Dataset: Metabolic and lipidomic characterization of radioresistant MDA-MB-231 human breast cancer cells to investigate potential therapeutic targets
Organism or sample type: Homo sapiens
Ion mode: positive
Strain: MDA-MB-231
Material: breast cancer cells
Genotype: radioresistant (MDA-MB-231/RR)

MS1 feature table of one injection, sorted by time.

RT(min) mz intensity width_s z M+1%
1.65 836.3 1.9e4 4 - -
1.65 731.5 1.8e4 7 - -
1.65 1041.9 1.8e4 5 - -
1.65 532.2 3.5e4 4 - -
1.65 782.7 2.9e4 9 - -
1.65 578.0 2.7e4 2 - -
1.65 774.8 2.5e4 1 - -
1.65 612.3 2.3e4 4 - -
1.65 820.6 3.1e4 4 - -
1.65 703.5 2.9e4 7 - -
1.65 791.2 2.4e4 10 - -
1.65 780.6 2.1e4 4 - -
1.65 795.9 2.0e4 8 - -
1.65 821.0 1.9e4 0 - -
1.66 805.0 3.4e4 9 - -
1.66 806.7 2.4e4 12 - -
1.66 1046.7 1.9e4 1 - -
1.66 616.5 2.3e4 2 - -
1.66 896.6 2.3e4 3 - -
1.66 776.4 2.2e4 4 - -
1.66 598.9 2.0e4 2 - -
1.66 768.8 1.8e4 1 - -
1.66 783.6 3.0e4 5 - -
1.66 766.4 1.8e4 3 - -
1.66 733.2 1.8e4 2 - -
1.66 824.0 1.8e4 5 - -
1.66 585.3 2.9e4 5 - -
1.66 747.6 2.1e4 9 - -
1.66 769.4 2.1e4 7 - -
1.66 480.6 2.0e4 1 - -
1.66 596.1 2.0e4 4 - -
1.66 806.1 1.8e4 7 - -
1.67 1036.2 2.5e4 6 - -
1.67 1037.6 2.3e4 8 - -
1.67 1038.2 2.1e4 5 - -
1.67 748.8 1.8e4 5 - -
1.67 785.6 3.3e4 2 - -
1.67 895.5 3.2e4 6 - -
1.67 532.1 3.0e4 2 - -
1.67 816.6 2.8e4 2 - -
1.67 625.3 2.4e4 2 - -
1.67 1042.8 2.1e4 1 1 55
1.67 627.8 2.0e4 11 - -
1.67 631.1 1.8e4 7 - -
1.67 784.7 3.7e4 7 - -
1.67 610.0 3.1e4 8 - -
1.67 748.5 2.8e4 3 - -
1.67 814.9 2.7e4 12 - -
1.67 811.6 2.2e4 6 - -
1.67 685.9 2.1e4 10 - -
1.67 835.8 1.9e4 5 - -
1.67 764.4 1.8e4 1 - -
1.67 718.5 2.7e4 2 - -
1.67 610.2 2.5e4 1 - -
1.67 586.3 2.3e4 2 - -
1.67 910.3 2.1e4 2 1 62
1.67 797.1 1.9e4 2 - -
1.68 822.7 2.5e4 4 - -
1.68 828.1 2.2e4 2 1 72
1.68 815.7 2.3e4 4 - -
1.68 768.2 2.3e4 2 - -
1.68 1042.8 2.1e4 2 - -
1.68 608.9 3.8e4 9 - -
1.68 782.4 3.2e4 2 - -
1.68 576.6 3.0e4 10 - -
1.68 734.1 2.7e4 2 - -
1.68 821.4 2.3e4 6 - -
1.68 806.9 2.0e4 1 - -
1.68 768.5 3.5e4 4 1 57
1.68 611.5 3.4e4 1 - -
1.68 593.0 3.3e4 5 - -
1.68 734.8 3.0e4 1 - -
1.68 606.6 2.0e4 4 - -
1.68 532.2 3.4e4 3 - -
1.68 579.3 3.0e4 5 - -
1.68 508.7 2.8e4 3 1 45
1.68 607.9 2.4e4 6 - -
1.68 684.0 2.3e4 5 - -
1.68 623.9 2.2e4 10 - -
1.68 522.4 2.1e4 4 - -
1.68 641.2 2.0e4 2 - -
1.68 1014.8 1.9e4 1 - -
1.68 677.5 1.9e4 2 - -
1.68 537.3 1.8e4 3 - -
1.69 832.1 2.9e4 5 - -
1.69 1039.2 1.8e4 4 1 92
1.69 730.6 2.1e4 6 - -
1.69 1019.5 2.0e4 2 - -
1.69 580.1 2.0e4 5 - -
1.69 1033.5 1.9e4 1 - -
1.69 843.2 1.8e4 13 - -
1.69 784.1 2.3e4 6 - -
1.69 796.1 2.0e4 3 - -
1.69 590.9 2.0e4 10 - -
1.69 757.7 2.0e4 4 - -
1.69 576.5 2.9e4 2 - -
1.69 810.7 2.6e4 5 - -
1.69 590.9 2.5e4 4 - -
1.69 686.6 1.9e4 5 - -
1.69 600.6 1.8e4 1 - -
